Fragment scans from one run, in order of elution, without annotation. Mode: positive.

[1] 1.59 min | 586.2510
229.0629/97
279.1231/55
283.1326/720
285.1476/72
287.1273/57
301.1427/287
311.1294/134
315.1604/383
329.1349/195
329.1510/130
343.1526/144
357.1326/501
361.1645/1000
375.1423/154
389.1585/730
407.1740/92
424.1965/100
586.2529/658

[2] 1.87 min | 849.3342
385.1626/150
399.1772/189
429.1523/935
430.1567/42
443.1679/1000

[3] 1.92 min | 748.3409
341.1721/128
342.1755/122
385.1620/1000
386.1655/992

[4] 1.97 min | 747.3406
384.1786/718
385.1730/1000
386.1784/144
747.3422/266

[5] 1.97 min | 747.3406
341.1714/105
384.1779/623
385.1731/1000
386.1831/211

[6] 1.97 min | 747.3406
247.0455/53
297.1817/42
341.1724/770
342.1748/44
384.1779/759
385.1797/1000
386.1837/128
399.1778/55

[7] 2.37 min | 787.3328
355.1880/367
367.1512/140
399.1780/1000
411.1424/50

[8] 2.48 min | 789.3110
357.1674/193
367.1512/70
385.1627/284
401.1577/537
429.1525/1000
745.3196/73
789.3102/792

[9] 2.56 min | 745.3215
297.1817/61
313.1768/61
341.1725/967
357.1674/1000
358.1704/50
385.1621/218
401.1571/155

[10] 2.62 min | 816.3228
283.1331/51
385.1619/719
410.1573/1000
428.1677/327
429.1527/101

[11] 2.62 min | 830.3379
385.1617/233
399.1777/569
410.1573/1000
411.1604/42
424.1724/215
428.1674/415
442.1833/112
443.1668/80

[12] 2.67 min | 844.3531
399.1787/143
424.1735/1000
442.1838/438
443.1688/240
800.3623/61
844.3522/520

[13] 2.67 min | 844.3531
364.1519/74
399.1780/516
424.1735/1000
442.1840/587
443.1696/98

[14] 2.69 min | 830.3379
364.1523/108
385.1623/642
399.1780/58
410.1570/66
424.1735/1000
425.1761/43
429.1522/122
442.1836/528

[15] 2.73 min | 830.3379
385.1624/101
410.1581/48
424.1733/1000
429.1515/237
442.1834/281
830.3360/423

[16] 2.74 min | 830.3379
321.1469/45
364.1513/106
385.1621/698
410.1568/51
424.1736/1000
429.1522/144
442.1830/586

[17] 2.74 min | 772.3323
341.1723/121
366.1679/66
385.1625/554
410.1581/1000
428.1676/324
429.1550/53
772.3307/722

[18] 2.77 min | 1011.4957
83.0098/368
111.0046/106
111.0414/897
157.1008/312
179.0829/680
239.1039/99
249.0885/1000
267.0985/203
267.1346/100
327.1570/653
355.1509/108
415.1730/48

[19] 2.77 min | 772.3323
341.1721/94
366.1678/933
367.1715/43
384.1784/239
385.1628/718
410.1579/879
411.1605/42
428.1682/305
429.1530/655
728.3410/47
772.3310/1000

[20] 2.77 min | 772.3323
283.1322/47
341.1726/423
366.1677/784
384.1782/272
385.1626/1000
410.1577/538
428.1679/300
429.1532/106

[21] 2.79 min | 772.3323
341.1735/349
366.1682/863
384.1788/190
385.1629/1000
410.1584/470
428.1690/226
429.1535/118

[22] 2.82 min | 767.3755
239.1430/121
267.1379/64
270.1482/54
283.1325/103
284.1648/92
299.1641/98
300.1591/42
312.1596/133
344.1859/1000
345.1888/47
360.1809/170

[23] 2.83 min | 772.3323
366.1672/1000
384.1780/127
385.1628/328
410.1572/174
428.1682/66
429.1521/774
772.3309/622

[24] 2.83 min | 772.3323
341.1715/129
366.1674/770
384.1778/128
385.1620/1000
410.1570/138
428.1682/59
429.1523/115

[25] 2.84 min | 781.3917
225.1254/59
239.1426/110
269.1554/78
273.1821/46
284.1621/54
299.1637/85
302.1734/291
312.1606/121
314.1742/98
315.1591/346
316.1884/59
325.1417/57
342.1682/79
343.1526/179
344.1851/1000
370.1660/55
374.1956/959
402.1906/712

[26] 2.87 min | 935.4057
123.0415/41
339.1573/167
367.1517/61
429.1524/146
529.2414/1000
935.4032/115

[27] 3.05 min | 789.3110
385.1622/181
401.1566/231
445.1469/1000
446.1517/52
789.3083/894

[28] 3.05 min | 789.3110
341.1721/164
385.1615/53
401.1571/352
445.1467/1000
446.1490/47

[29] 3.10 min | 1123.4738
83.0489/378
181.0836/930
227.0881/46
291.1231/316
293.1138/54
417.1525/369
469.1823/68
517.2053/1000
569.2362/64
629.2577/380

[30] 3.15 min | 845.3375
381.1672/102
399.1781/1000
443.1683/150

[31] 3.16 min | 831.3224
321.1469/41
367.1516/63
381.1676/110
385.1624/1000
386.1650/41
399.1780/830
429.1523/190
443.1678/85

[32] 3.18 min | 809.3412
225.1268/55
253.1212/63
257.1534/186
269.1163/95
283.1326/803
285.1488/487
297.1482/137
301.1431/208
311.1282/363
315.1590/401
329.1384/204
343.1538/271
357.1331/1000
361.1643/82
371.1489/306
375.1804/411
389.1594/72
403.1749/70

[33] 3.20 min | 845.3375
339.1562/50
381.1662/127
399.1777/1000
443.1667/237

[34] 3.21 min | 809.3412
197.1326/151
223.1122/143
225.1272/144
237.1273/155
239.1433/116
241.1221/191
255.1379/180
257.1536/110
265.1224/116
269.1172/421
269.1519/129
283.1330/1000
285.1484/471
297.1487/130
311.1281/225
315.1593/125
329.1386/139
357.1331/133

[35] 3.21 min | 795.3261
283.1328/450
285.1487/130
301.1439/169
311.1278/55
315.1598/208
329.1387/164
343.1541/56
357.1334/1000
361.1651/294
389.1598/600
795.3224/203

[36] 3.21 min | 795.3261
269.1171/77
283.1328/696
285.1487/140
301.1438/188
311.1282/140
315.1594/186
317.1747/45
329.1389/159
357.1335/1000
361.1648/44
389.1598/58

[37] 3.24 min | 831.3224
367.1516/58
381.1676/200
385.1628/242
399.1785/214
429.1525/1000
443.1692/530
787.3307/64
831.3215/571

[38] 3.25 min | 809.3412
257.1526/97
283.1324/438
285.1479/566
297.1487/61
301.1424/146
311.1274/156
315.1577/371
317.1745/52
329.1375/180
343.1538/291
357.1328/1000
361.1641/260
371.1476/315
375.1796/400
389.1584/495
403.1744/400
421.1840/51
809.3363/656

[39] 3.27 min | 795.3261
283.1331/356
285.1479/113
301.1432/199
311.1279/64
315.1594/182
317.1747/41
329.1379/167
343.1539/51
357.1332/1000
361.1646/269
389.1593/528
795.3210/195

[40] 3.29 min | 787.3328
297.1817/60
339.1562/46
341.1724/819
381.1671/99
385.1618/220
399.1779/1000
443.1678/100

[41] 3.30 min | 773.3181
341.1718/17
367.1524/14
385.1622/177
386.1657/7
429.1524/112
729.3237/22
773.3151/1000

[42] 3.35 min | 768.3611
197.1321/481
209.0961/109
211.1479/858
223.1116/112
225.1275/136
239.1429/396
241.1213/142
255.1016/143
255.1377/132
257.1534/160
269.1167/411
271.1689/1000
283.1325/789
285.1474/326
311.1271/121
313.1430/146
329.1383/197
357.1329/178

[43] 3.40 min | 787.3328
341.1724/131
381.1670/131
385.1623/1000
399.1778/193
443.1677/366
743.3378/51
787.3291/619

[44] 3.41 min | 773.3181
297.1827/56
341.1724/734
367.1517/72
385.1622/1000
429.1519/228

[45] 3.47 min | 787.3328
341.1719/120
381.1672/129
385.1625/1000
399.1779/130
443.1681/325
787.3307/565

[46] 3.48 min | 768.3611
271.1690/199
283.1326/67
285.1481/42
313.1433/184
315.1587/65
317.1749/98
329.1384/45
345.1692/183
357.1330/209
361.1645/58
389.1592/216
751.3323/1000
752.3358/55
768.3585/114

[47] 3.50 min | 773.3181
341.1718/148
367.1512/63
385.1624/1000
429.1516/525
729.3235/44
773.3143/774

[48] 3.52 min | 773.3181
297.1817/41
341.1719/625
367.1505/50
385.1617/1000
386.1655/50
429.1512/115

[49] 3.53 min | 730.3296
297.1818/69
298.1850/48
341.1720/1000
342.1751/898
385.1617/213
386.1655/224

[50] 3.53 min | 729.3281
341.1726/258
385.1629/1000
729.3249/469

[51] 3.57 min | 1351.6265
341.1728/177
385.1626/1000
685.3354/57
729.3246/864
730.3282/53

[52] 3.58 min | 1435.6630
341.1734/120
385.1627/628
685.3363/72
729.3264/1000

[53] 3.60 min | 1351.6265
341.1722/219
385.1621/1000
685.3342/112
729.3239/883
730.3282/53

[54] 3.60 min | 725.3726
211.1471/79
239.1427/81
271.1693/1000
272.1729/521
299.1643/58
300.1670/45
313.1426/107
314.1458/86
317.1744/203
318.1780/165
345.1693/254
346.1733/184

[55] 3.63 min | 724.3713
157.1009/41
197.1323/454
199.1479/73
211.1484/879
213.1636/57
239.1430/516
241.1585/45
243.1375/105
257.1533/120
267.1380/107
271.1321/88
271.1696/1000
272.1725/48
285.1482/219
299.1633/98
313.1437/255
317.1741/108

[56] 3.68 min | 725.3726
197.1326/319
198.1353/276
211.1481/910
212.1507/427
225.1280/164
226.1308/86
239.1431/766
240.1458/483
258.1560/107
267.1369/156
271.1316/305
271.1690/1000
272.1361/169
272.1724/710
285.1475/504
286.1518/375
313.1430/843
314.1465/407

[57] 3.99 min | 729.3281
297.1821/82
341.1722/1000
342.1749/44
367.1496/109
385.1615/331

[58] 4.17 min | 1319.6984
491.2646/99
492.2679/64
551.2858/173
552.2889/150
668.3649/977
669.3687/1000
1319.6971/208

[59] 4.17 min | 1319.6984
143.0849/82
231.1017/55
259.0971/125
277.1060/61
347.1483/65
359.1498/44
365.1583/41
447.2029/101
448.2032/55
491.2634/1000
492.2678/647
551.2859/928
552.2889/568
591.3162/131
592.3193/244
668.3651/904
669.3669/956

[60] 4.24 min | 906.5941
143.0853/50
231.1010/43
259.0966/50
277.1071/55
319.1550/45
347.1479/49
447.2020/101
491.2649/1000
491.3470/42
551.2861/991
552.2890/56
591.3181/147

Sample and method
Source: Thapsia garganica
Preparation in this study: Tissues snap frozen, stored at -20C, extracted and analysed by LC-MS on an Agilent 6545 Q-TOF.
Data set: Thapsia Chemical Defense
Tags: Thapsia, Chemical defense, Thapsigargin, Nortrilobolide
